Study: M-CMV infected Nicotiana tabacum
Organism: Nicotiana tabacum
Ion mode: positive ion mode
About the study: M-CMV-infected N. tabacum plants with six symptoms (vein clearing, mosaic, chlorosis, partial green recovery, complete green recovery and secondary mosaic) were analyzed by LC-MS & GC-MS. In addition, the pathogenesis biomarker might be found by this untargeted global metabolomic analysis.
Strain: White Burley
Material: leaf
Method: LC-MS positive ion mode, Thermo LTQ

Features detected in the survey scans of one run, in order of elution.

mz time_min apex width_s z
501.4 4.76 2.9e4 2 -
880.9 4.76 2.1e4 6 -
519.3 4.76 1.5e4 8 -
826.5 4.77 2.7e4 3 -
252.4 4.77 1.9e4 3 -
457.5 4.77 1.9e4 4 -
476.2 4.77 1.4e4 7 -
816.5 4.77 1.4e4 5 -
452.2 4.77 1.4e4 4 -
442.1 4.77 2.6e4 2 -
295.0 4.77 2.2e4 2 -
447.5 4.77 1.7e4 2 -
479.4 4.78 6.9e4 2 1
567.6 4.78 2.5e4 3 1
473.7 4.78 2.1e4 3 -
834.7 4.78 2.1e4 4 1
566.6 4.78 2.1e4 3 -
525.5 4.78 2.0e4 9 -
859.5 4.78 1.7e4 4 -
496.5 4.78 1.6e4 6 -
386.2 4.78 1.6e4 5 -
885.5 4.78 1.5e4 2 -
263.3 4.78 1.4e4 5 -
686.3 4.79 5.2e4 3 -
565.4 4.79 1.8e4 3 -
427.4 4.80 5.9e4 2 1
691.6 4.80 3.1e4 3 -
874.8 4.80 3.1e4 3 -
303.5 4.80 2.8e4 2 -
564.2 4.80 1.9e4 3 -
631.5 4.80 1.9e4 3 -
685.6 4.80 2.4e4 2 -
522.8 4.80 2.3e4 3 -
817.6 4.80 2.2e4 2 -
778.6 4.80 1.8e4 2 -
668.5 4.80 1.8e4 4 -
489.2 4.80 1.7e4 3 -
854.3 4.80 1.7e4 2 -
977.6 4.80 1.4e4 6 -
851.2 4.81 2.8e4 2 -
